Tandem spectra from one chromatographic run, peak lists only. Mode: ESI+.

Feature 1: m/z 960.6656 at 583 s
<peaks>
117.0889:9%
175.1296:3%
186.1251:2%
233.1768:3%
244.1720:2%
273.1848:3%
337.1031:4%
389.2661:3%
505.3282:2%
563.3756:2%
621.4431:2%
622.4203:2%
651.8898:2%
679.4570:3%
792.5941:3%
795.5566:2%
796.5499:2%
839.3080:2%
874.1223:2%
895.6165:2%
911.6168:2%
912.6388:2%
931.6629:2%
936.6198:2%
957.2042:4%
957.3135:3%
957.6645:7%
958.0142:2%
958.0886:3%
958.1837:18%
958.6877:15%
958.9644:2%
959.0077:2%
959.0554:2%
959.1144:2%
960.6649:100%
</peaks>

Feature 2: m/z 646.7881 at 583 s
<peaks>
81.0335:5%
117.0896:8%
175.1309:8%
206.1491:6%
215.1428:11%
233.1727:5%
247.8303:11%
248.1665:4%
254.9714:4%
273.1847:13%
302.2076:7%
306.1979:7%
337.1027:100%
338.1035:8%
447.2885:8%
466.2938:5%
505.3325:5%
603.4114:4%
621.4188:5%
</peaks>

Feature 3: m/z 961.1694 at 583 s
<peaks>
87.0432:2%
99.0760:1%
175.1317:1%
244.1735:1%
261.1648:1%
302.2128:1%
313.1984:1%
337.1054:2%
371.2351:2%
387.2352:2%
505.3199:2%
583.3810:1%
621.4185:2%
679.4656:2%
737.5043:1%
795.5317:1%
796.5486:3%
853.5798:1%
873.0902:2%
918.6915:1%
957.0474:1%
957.1849:2%
957.6761:2%
958.0105:3%
958.1911:13%
958.3334:2%
958.4696:2%
958.5312:2%
958.6930:16%
958.7781:1%
959.1962:7%
959.4305:1%
959.6596:17%
961.1708:100%
</peaks>

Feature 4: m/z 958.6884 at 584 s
<peaks>
99.0811:15%
117.0922:21%
142.9369:9%
157.1237:15%
175.1355:24%
186.1262:15%
233.1731:18%
313.2009:12%
337.1088:23%
429.2804:12%
487.3108:7%
505.3349:10%
621.4094:15%
679.4559:14%
790.4437:7%
793.4971:15%
795.5389:10%
841.9012:7%
853.6054:12%
873.0967:8%
895.9471:7%
899.2761:7%
911.5960:9%
951.8372:8%
955.7690:8%
956.7333:21%
956.9745:10%
957.1692:22%
958.7008:100%
</peaks>

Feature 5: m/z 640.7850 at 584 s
<peaks>
81.0293:39%
85.1048:25%
87.0428:32%
115.0737:39%
117.0900:100%
175.1334:86%
186.1263:42%
215.1467:38%
229.1422:33%
233.1694:25%
244.1660:34%
273.1867:25%
279.8730:26%
297.1529:26%
305.8723:57%
313.2007:46%
325.1949:50%
337.0996:45%
358.2870:39%
409.2672:47%
438.2946:25%
467.3097:38%
496.8344:28%
554.3513:28%
563.3801:26%
583.3983:38%
603.9077:25%
612.4326:25%
635.0684:33%
637.2097:73%
637.4406:86%
637.6891:60%
637.9357:43%
638.0990:45%
638.4384:59%
</peaks>

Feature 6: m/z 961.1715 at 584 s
<peaks>
117.0899:1%
157.1221:1%
175.1338:3%
233.1765:1%
244.1669:1%
273.1793:1%
337.0711:1%
337.1066:1%
505.3446:1%
563.3810:1%
621.4189:3%
679.4653:2%
698.9614:1%
737.5060:1%
738.5142:1%
795.5475:2%
873.5864:1%
911.6269:1%
952.8627:1%
957.1801:2%
957.6629:3%
958.0142:2%
958.1139:1%
958.1900:17%
958.2736:2%
958.6925:22%
959.0824:1%
959.1186:1%
959.1931:13%
959.3318:1%
959.6661:16%
961.1675:100%
</peaks>

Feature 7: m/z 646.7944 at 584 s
<peaks>
81.0315:7%
99.0804:4%
117.0899:12%
164.9212:5%
175.1355:9%
186.1293:6%
215.1467:6%
233.1743:8%
247.8293:5%
267.1783:6%
337.1052:100%
338.1024:8%
409.7638:5%
447.2946:5%
641.1234:5%
643.5186:5%
646.7895:8%
</peaks>

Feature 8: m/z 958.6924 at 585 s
<peaks>
81.0326:13%
87.0440:18%
99.0827:13%
117.0920:23%
175.1314:11%
233.1778:24%
295.1554:10%
313.2148:9%
337.1043:15%
353.3095:9%
389.2638:9%
621.4242:9%
661.4587:11%
679.4608:17%
737.4999:14%
793.4927:13%
795.5388:14%
796.5640:14%
853.5899:15%
872.5707:17%
873.6198:10%
874.1113:11%
936.6379:12%
949.6977:10%
950.1761:14%
955.3537:9%
955.7217:9%
956.2131:18%
956.6932:25%
957.1801:20%
958.6903:100%
</peaks>

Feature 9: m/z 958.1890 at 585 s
<peaks>
117.0905:20%
159.1396:7%
173.1184:5%
175.1335:10%
200.1232:12%
270.7097:6%
337.1019:11%
389.2635:7%
430.2863:6%
445.2789:7%
447.2959:6%
505.3290:6%
563.3790:6%
621.4142:14%
622.4241:7%
679.4562:7%
680.4646:6%
737.5043:9%
793.5261:7%
795.5525:15%
797.5490:6%
843.5489:6%
853.5659:6%
854.6201:7%
873.5950:5%
953.6425:8%
955.6759:9%
955.7261:23%
956.0074:6%
956.2166:8%
956.3568:7%
958.1857:100%
</peaks>

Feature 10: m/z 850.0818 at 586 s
<peaks>
99.0779:11%
101.0945:10%
117.0909:9%
122.9374:8%
131.0347:12%
157.1204:12%
186.1254:13%
190.9037:9%
235.1605:14%
244.1629:9%
296.1926:12%
308.2572:9%
310.8403:8%
358.2484:8%
409.2833:10%
423.0783:8%
430.2924:8%
564.8779:10%
645.4401:8%
679.5028:10%
681.5497:32%
682.5679:13%
683.5556:8%
777.5229:8%
805.5287:12%
806.5319:15%
826.5991:15%
827.0577:17%
845.6034:19%
846.5801:35%
847.1123:35%
847.2355:13%
847.3057:11%
847.5942:45%
848.1025:22%
850.0735:100%
</peaks>

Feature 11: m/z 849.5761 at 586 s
<peaks>
87.0438:15%
99.0795:7%
157.1207:6%
222.1391:8%
233.1676:11%
264.1846:7%
285.8518:7%
291.1633:5%
296.1578:5%
339.1089:5%
371.0913:6%
391.2618:6%
456.7962:7%
505.3410:6%
563.3866:6%
677.5135:7%
678.5606:6%
680.5511:6%
681.5417:6%
682.5458:8%
695.4589:5%
805.5547:7%
806.5428:6%
807.9958:8%
826.5703:17%
827.0586:5%
842.2058:5%
845.0501:6%
845.5801:22%
846.0892:10%
846.5914:6%
846.9263:8%
847.1051:23%
847.2729:10%
847.6007:38%
849.5727:100%
</peaks>

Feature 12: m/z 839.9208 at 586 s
<peaks>
87.0441:25%
117.0873:24%
175.1358:19%
186.1211:30%
235.1610:19%
331.2184:22%
337.1019:30%
344.9034:32%
364.2464:21%
383.2533:23%
389.2512:20%
438.2879:32%
448.3012:20%
467.3101:24%
485.3423:18%
496.3226:27%
496.8353:21%
525.3508:32%
554.3655:19%
583.3902:37%
583.8945:22%
612.4116:27%
679.4652:35%
737.4897:28%
783.1873:20%
783.8694:19%
795.5394:28%
835.5682:20%
836.0886:35%
836.6075:23%
837.5865:27%
838.2809:19%
839.9315:100%
</peaks>

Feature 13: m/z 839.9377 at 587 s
<peaks>
99.0806:54%
117.0914:40%
157.1218:79%
175.1345:29%
325.2160:31%
337.1030:67%
389.2478:31%
467.3122:31%
467.8134:56%
496.3393:87%
496.8293:55%
505.3344:34%
525.3511:45%
583.9000:45%
640.4244:31%
678.5173:29%
737.4988:84%
783.1884:28%
783.5231:47%
783.8671:54%
796.5408:39%
834.5718:26%
836.0840:37%
836.5598:41%
837.0430:30%
838.2855:42%
839.9348:100%
</peaks>

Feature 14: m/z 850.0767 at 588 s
<peaks>
99.0799:5%
101.0705:2%
117.0943:4%
142.9425:3%
157.1196:6%
203.1175:3%
273.1923:2%
337.0977:5%
365.1395:4%
397.2763:2%
486.3156:3%
515.3224:3%
678.5207:3%
679.5372:4%
687.4243:2%
747.4695:3%
797.5425:3%
816.3269:3%
826.5603:6%
827.0901:5%
827.5915:3%
846.0805:6%
846.2323:3%
846.5396:3%
846.5977:7%
846.8876:2%
847.0936:32%
847.1677:5%
847.2299:5%
847.5953:26%
847.6737:7%
847.9323:3%
848.0999:14%
848.5154:2%
850.0770:100%
</peaks>

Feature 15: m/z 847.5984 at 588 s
<peaks>
117.0910:20%
157.1214:25%
201.1156:9%
206.1345:10%
310.8612:10%
312.6951:9%
338.1029:10%
366.1368:10%
398.2867:9%
487.3232:14%
531.3118:9%
670.5146:9%
677.5131:21%
679.3530:9%
679.4711:14%
679.5226:13%
680.5295:10%
681.5485:22%
798.0429:11%
798.5628:10%
805.5378:16%
821.0381:10%
826.5820:20%
827.0852:10%
842.2706:11%
843.2596:18%
843.5830:35%
843.8659:10%
843.9318:10%
844.0575:71%
844.5743:87%
845.0782:100%
845.3968:12%
845.5864:26%
846.0760:22%
847.5968:63%
</peaks>

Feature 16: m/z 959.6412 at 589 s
<peaks>
87.0434:11%
99.0798:6%
117.0893:4%
157.1165:3%
175.1323:6%
186.1224:2%
233.1703:3%
271.1529:3%
371.2444:2%
389.2538:4%
447.2981:3%
448.2999:3%
505.3368:3%
621.4244:4%
661.4468:2%
679.4503:3%
680.4565:3%
737.5037:7%
738.4987:3%
795.5439:2%
853.5878:6%
911.6182:3%
936.6394:3%
937.1420:7%
937.6443:2%
949.6779:2%
955.7087:5%
956.0276:2%
956.1946:5%
956.7054:5%
956.9918:3%
957.1648:28%
957.5466:4%
957.6702:28%
959.6414:100%
</peaks>

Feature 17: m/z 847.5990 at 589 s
<peaks>
81.0324:27%
87.0440:20%
169.0425:11%
293.0169:12%
313.2085:13%
337.1019:21%
365.1326:12%
397.2621:16%
411.2539:10%
429.2749:14%
653.5066:14%
676.4476:12%
679.5194:30%
680.5372:24%
681.5425:17%
711.9889:11%
792.5100:13%
816.0655:11%
821.0652:17%
826.5652:21%
827.0829:13%
827.5831:22%
828.0532:11%
843.2489:33%
843.2916:18%
843.5684:55%
844.0655:68%
844.5757:100%
844.6546:16%
845.0947:57%
845.5806:55%
845.6868:16%
845.9282:16%
846.0985:22%
847.6024:75%
</peaks>

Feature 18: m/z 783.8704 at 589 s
<peaks>
87.0452:24%
115.0734:10%
117.0932:11%
145.0932:11%
157.1246:7%
215.1447:9%
247.8264:7%
255.2309:10%
291.2233:11%
293.2004:7%
337.1053:7%
365.1291:8%
475.2845:7%
505.3482:9%
530.8541:7%
684.9457:8%
707.4737:14%
762.5140:8%
776.2245:10%
780.5223:12%
780.5887:7%
781.2087:20%
781.5471:23%
781.8617:19%
781.9000:16%
782.2128:17%
783.8679:100%
</peaks>

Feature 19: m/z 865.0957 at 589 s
<peaks>
81.0261:8%
87.0453:11%
117.0922:8%
125.0702:7%
137.0966:8%
157.1207:13%
175.1382:8%
185.1140:14%
215.1469:10%
233.1783:8%
255.1604:8%
285.1766:8%
337.1068:17%
365.1426:21%
369.2020:7%
445.3179:10%
603.4133:8%
697.5173:7%
791.5527:9%
830.9726:9%
841.5807:12%
842.2591:11%
843.2082:8%
853.7695:13%
854.1099:15%
860.5983:9%
860.6859:8%
860.9010:16%
861.2617:50%
861.5956:17%
861.9236:21%
862.1182:29%
862.6263:22%
862.7387:11%
863.5737:37%
865.0967:100%
</peaks>

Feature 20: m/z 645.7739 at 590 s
<peaks>
81.0319:42%
101.0962:26%
117.0898:40%
175.1351:53%
186.1217:58%
229.1454:22%
233.1769:44%
244.1646:29%
247.8290:47%
248.1693:29%
267.1733:37%
273.1866:49%
305.8721:47%
306.1985:36%
331.2109:43%
337.1056:100%
363.9184:22%
389.2549:40%
409.7722:22%
438.7904:29%
447.2854:32%
448.2964:22%
467.2978:27%
505.3313:28%
563.3804:46%
621.4240:27%
640.7792:23%
641.1200:25%
642.4417:24%
643.5091:24%
</peaks>

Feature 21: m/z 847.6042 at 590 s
<peaks>
87.0448:23%
157.1228:26%
175.1350:13%
176.1382:11%
177.1250:12%
189.1281:11%
215.1637:12%
233.1717:20%
284.0422:11%
285.0178:12%
533.3233:14%
541.2631:11%
677.5120:37%
680.5325:22%
681.4021:11%
681.5394:18%
763.5073:14%
805.5215:13%
808.0100:13%
814.0963:13%
826.5694:24%
827.0690:13%
842.5945:19%
843.2747:14%
843.5676:79%
843.9181:15%
844.0737:79%
844.4551:12%
844.5917:96%
845.0772:100%
845.5377:12%
845.5854:28%
845.6529:23%
846.0869:26%
847.6005:52%
</peaks>

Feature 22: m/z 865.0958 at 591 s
<peaks>
81.0308:13%
87.0431:14%
137.1122:5%
157.1199:5%
159.1387:4%
197.0825:4%
215.1645:10%
235.1552:9%
258.1554:6%
264.1824:7%
291.2155:5%
293.6852:5%
337.1018:4%
365.1349:13%
438.2967:6%
529.8527:5%
578.4009:5%
593.2837:7%
643.4421:5%
675.7037:6%
753.2247:5%
841.5876:6%
843.5596:5%
844.5886:5%
860.5759:7%
860.9164:19%
861.2538:10%
861.6021:15%
861.6487:6%
861.9413:11%
862.1221:16%
862.2548:6%
862.6227:20%
863.1295:7%
863.5696:20%
865.1014:100%
</peaks>

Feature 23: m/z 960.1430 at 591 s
<peaks>
81.0302:1%
87.0437:9%
99.0773:2%
117.0922:4%
203.1247:2%
229.1414:2%
233.1813:2%
415.2340:1%
563.3802:2%
621.4090:1%
679.4583:3%
737.5029:2%
738.5063:2%
795.5535:2%
853.5898:2%
936.6417:6%
937.1499:5%
937.6481:5%
938.1650:1%
950.1742:1%
956.2206:2%
956.6971:2%
957.0913:2%
957.1635:25%
957.3333:1%
957.6669:27%
957.9844:2%
958.1761:29%
958.3354:1%
960.1461:100%
</peaks>

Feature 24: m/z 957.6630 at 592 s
<peaks>
81.0312:20%
87.0434:57%
117.0905:10%
175.1283:10%
203.1244:17%
258.1631:7%
319.2178:7%
341.1870:9%
417.2474:12%
505.3343:17%
563.3725:12%
564.3800:7%
621.4169:11%
650.4316:7%
679.4601:10%
705.4374:7%
719.4897:9%
737.5057:8%
795.5307:11%
853.5922:12%
908.1171:7%
936.6318:37%
937.1473:29%
937.6351:23%
938.1447:9%
953.6659:8%
954.6776:13%
955.1699:14%
955.7206:12%
956.0162:7%
957.6710:100%
</peaks>

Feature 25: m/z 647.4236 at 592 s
<peaks>
87.0444:10%
108.0882:5%
117.0923:6%
157.1053:5%
175.1344:13%
215.1465:6%
244.1708:7%
248.1674:5%
267.1852:6%
273.1819:5%
280.1827:5%
337.1054:100%
338.1084:6%
409.7786:5%
438.2888:7%
447.2932:5%
505.3325:4%
563.3761:6%
621.4186:4%
647.4297:54%
</peaks>

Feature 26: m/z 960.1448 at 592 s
<peaks>
87.0437:10%
99.0814:2%
175.1321:1%
203.1291:5%
287.1947:1%
337.1075:1%
389.2558:1%
447.3055:1%
505.3273:2%
506.3454:2%
563.3695:1%
621.4269:3%
679.4752:2%
690.4510:1%
737.5090:2%
795.5355:2%
854.5977:1%
873.0656:1%
914.6519:1%
936.6475:4%
937.1425:6%
937.6363:4%
949.6683:1%
956.1813:2%
956.2273:1%
957.1675:23%
957.3054:1%
957.4938:1%
957.5912:3%
957.6713:28%
957.9969:2%
958.1709:24%
958.2744:2%
960.1441:100%
</peaks>

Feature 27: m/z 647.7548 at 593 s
<peaks>
81.0308:6%
87.0436:5%
117.0893:4%
175.1340:5%
186.1262:8%
247.8322:5%
337.1035:100%
338.1065:6%
389.2478:5%
447.2951:5%
621.4162:5%
647.7606:32%
</peaks>

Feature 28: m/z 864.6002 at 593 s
<peaks>
87.0425:6%
99.0843:3%
100.0841:3%
118.0937:3%
151.1121:3%
215.1172:4%
235.1564:4%
256.2446:3%
341.1952:3%
352.2335:3%
360.9693:3%
365.1350:4%
429.2835:3%
461.2335:3%
525.3690:3%
559.5206:3%
561.3528:4%
617.1158:3%
775.5143:3%
786.0419:4%
819.5318:3%
841.5785:6%
841.9161:5%
843.5676:4%
860.2377:7%
860.5771:21%
860.9176:21%
861.1699:5%
861.2332:4%
861.2875:6%
861.6014:11%
861.9526:5%
862.1234:8%
862.6112:15%
862.7036:3%
864.5981:100%
</peaks>

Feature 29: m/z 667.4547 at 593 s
<peaks>
81.0301:14%
87.0457:7%
117.0912:20%
175.1317:5%
186.1193:9%
215.1418:12%
233.1809:6%
247.8306:6%
306.2169:6%
309.2784:5%
325.1910:5%
337.1056:6%
338.1092:6%
365.1383:6%
365.7341:5%
381.3756:4%
487.3188:6%
619.3980:5%
648.7853:6%
664.4555:15%
664.6245:7%
665.4780:9%
665.6162:5%
665.7958:16%
665.9495:8%
667.4561:100%
</peaks>

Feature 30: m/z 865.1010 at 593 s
<peaks>
81.0312:4%
87.0443:6%
99.0782:5%
115.0768:4%
117.0937:6%
157.1237:5%
201.0874:4%
295.2043:4%
371.2355:5%
409.2792:5%
505.2148:5%
505.5862:4%
533.2559:8%
593.2802:9%
656.9541:4%
786.0027:6%
786.0635:5%
787.0575:4%
795.5883:4%
818.5873:4%
841.8996:10%
842.2397:5%
842.9134:4%
843.5761:9%
860.5925:4%
860.9128:18%
861.2061:6%
861.2496:15%
861.5873:18%
861.9185:8%
862.0057:6%
862.1264:21%
862.6121:29%
863.1211:15%
863.5568:10%
865.1017:100%
</peaks>

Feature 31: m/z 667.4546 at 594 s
<peaks>
81.0322:8%
117.0912:9%
157.1255:4%
175.1336:8%
186.1240:11%
244.1658:6%
247.8253:6%
302.2165:6%
311.2989:11%
332.9767:4%
337.1029:5%
365.1338:5%
389.2610:6%
438.2831:5%
524.8655:4%
664.6111:4%
664.6428:5%
665.1321:6%
665.4540:5%
665.4987:4%
665.7861:6%
667.4553:100%
</peaks>

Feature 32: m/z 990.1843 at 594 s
<peaks>
81.0327:2%
117.0908:5%
145.0823:2%
176.1386:2%
203.1253:3%
239.1184:2%
316.7010:3%
322.2591:2%
335.0980:2%
399.6974:2%
422.2693:2%
446.2863:2%
487.1794:3%
505.3216:3%
544.3892:2%
582.3889:2%
733.3784:3%
845.0646:2%
878.3816:3%
907.6203:2%
909.6296:3%
910.4180:3%
938.3201:4%
959.6442:6%
960.6394:6%
970.6846:4%
979.7612:3%
979.9148:2%
986.1652:3%
986.6786:8%
987.2020:7%
987.7019:11%
988.2280:11%
988.6149:4%
988.6788:26%
990.1922:100%
</peaks>

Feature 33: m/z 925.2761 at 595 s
<peaks>
87.0439:12%
167.0509:7%
212.9114:6%
215.1440:6%
221.1868:6%
223.0647:8%
225.0425:6%
269.0084:5%
285.0080:7%
299.0658:12%
341.0322:8%
355.0691:33%
357.0751:8%
359.0327:5%
365.1385:5%
371.1021:20%
372.1002:7%
373.1026:5%
416.0472:5%
429.0898:12%
445.1191:14%
447.3068:5%
504.1135:6%
678.9789:5%
789.9932:10%
899.6306:5%
907.6323:22%
921.6129:9%
921.7023:6%
921.9379:6%
922.0158:100%
922.6219:10%
922.8734:7%
923.0106:31%
923.5912:5%
923.7148:7%
</peaks>

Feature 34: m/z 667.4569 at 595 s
<peaks>
99.0797:4%
117.0902:8%
157.1206:3%
175.1323:5%
186.1259:7%
233.1779:3%
244.1689:4%
247.8329:4%
248.1676:3%
267.1770:7%
285.8540:5%
311.2995:4%
325.2155:3%
337.1087:3%
389.2539:4%
660.4703:4%
664.4742:4%
664.5079:4%
664.6316:3%
665.4566:7%
665.6254:4%
665.8062:8%
667.4572:100%
</peaks>

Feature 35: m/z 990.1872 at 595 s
<peaks>
87.0416:2%
115.0753:3%
117.0870:4%
175.1288:2%
337.1081:3%
342.2021:2%
360.7615:2%
448.2506:2%
487.3156:2%
532.3627:3%
564.3804:2%
620.4316:2%
621.4116:3%
679.4490:2%
757.9329:2%
795.5557:3%
825.6170:3%
841.9094:3%
891.5619:2%
931.7244:2%
940.7111:2%
960.1379:3%
960.6561:3%
961.1729:2%
966.1626:4%
980.5114:2%
981.3721:3%
986.1837:7%
986.3967:2%
986.6826:6%
987.2058:11%
987.6030:3%
987.7178:20%
988.2078:11%
988.6830:24%
990.1898:100%
</peaks>

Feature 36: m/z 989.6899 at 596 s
<peaks>
87.0371:4%
115.0754:2%
117.0923:2%
118.0984:2%
203.1312:2%
233.1778:4%
243.1653:2%
244.1632:2%
389.2544:2%
429.2873:2%
430.2799:2%
438.2687:2%
503.3108:2%
563.3758:2%
621.4095:2%
737.5029:2%
903.1224:2%
903.6436:3%
909.2191:2%
911.6539:2%
960.6543:2%
966.6708:2%
985.7288:2%
986.2402:3%
986.5682:2%
986.7042:2%
987.2191:8%
987.4314:3%
987.7200:13%
989.6882:100%
</peaks>

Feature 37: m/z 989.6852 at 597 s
<peaks>
87.0439:4%
99.0816:2%
175.1329:3%
234.1797:1%
285.1606:1%
302.2072:1%
337.1046:2%
365.1494:2%
447.2980:2%
447.8115:1%
503.3257:2%
505.3278:3%
680.4583:1%
738.5148:1%
784.8909:1%
848.8920:1%
880.6295:1%
891.6336:1%
902.6127:2%
903.1077:1%
911.6145:1%
959.6279:1%
960.1512:1%
966.6713:2%
970.6672:1%
985.9213:1%
986.1848:7%
986.5792:1%
986.6858:7%
987.2069:17%
987.4418:1%
987.7054:15%
988.1385:1%
989.6854:100%
</peaks>

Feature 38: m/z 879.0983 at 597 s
<peaks>
87.0398:5%
117.0921:9%
158.1264:7%
164.9232:5%
185.1150:5%
215.1409:6%
235.1627:6%
306.9008:5%
337.1002:10%
371.2400:6%
524.3264:6%
583.3893:7%
596.2800:7%
621.4176:6%
667.7896:6%
709.5271:6%
734.0129:6%
778.5474:6%
795.5380:5%
804.7917:5%
817.0489:5%
835.5813:6%
855.5951:6%
856.0972:7%
856.6123:8%
860.2650:5%
872.6115:5%
874.5915:5%
875.0202:5%
875.6675:13%
875.7338:8%
876.1084:18%
876.6229:13%
877.1276:7%
879.1011:100%
</peaks>

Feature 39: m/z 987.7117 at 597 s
<peaks>
115.0722:10%
117.0894:26%
166.0964:10%
175.1331:32%
176.1364:9%
213.1057:15%
233.1712:13%
244.9802:12%
287.1864:14%
302.7148:11%
338.7121:13%
389.2533:9%
447.3066:11%
563.3762:22%
621.4150:31%
648.6295:12%
679.4800:20%
680.4688:9%
784.2083:11%
787.0691:11%
795.5360:13%
853.5742:10%
853.6071:9%
855.6072:9%
901.5146:11%
902.1141:12%
902.6000:9%
960.1539:9%
961.3416:14%
965.6664:11%
983.5875:13%
983.6788:14%
986.0341:8%
986.1547:32%
986.2086:34%
987.7128:100%
</peaks>

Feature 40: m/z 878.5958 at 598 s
<peaks>
147.1183:5%
215.0291:5%
215.1665:8%
217.1026:5%
255.1605:5%
337.0996:8%
366.1475:4%
458.3664:5%
505.2514:4%
522.3589:5%
563.3747:4%
583.3850:5%
595.2890:7%
613.6465:5%
699.4853:4%
713.5559:4%
714.3654:4%
807.6393:5%
855.5836:10%
856.1044:11%
856.5328:4%
874.1036:4%
874.5902:26%
874.6639:6%
875.0171:5%
875.1289:6%
875.5981:11%
875.7189:6%
876.1117:22%
876.1549:12%
876.2527:6%
876.6177:25%
878.5964:100%
</peaks>

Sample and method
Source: Homo sapiens
Instrument: maXis
Material: feces
Study: Danone fermentation study
Tags: fecal, fermentation, fermented foods
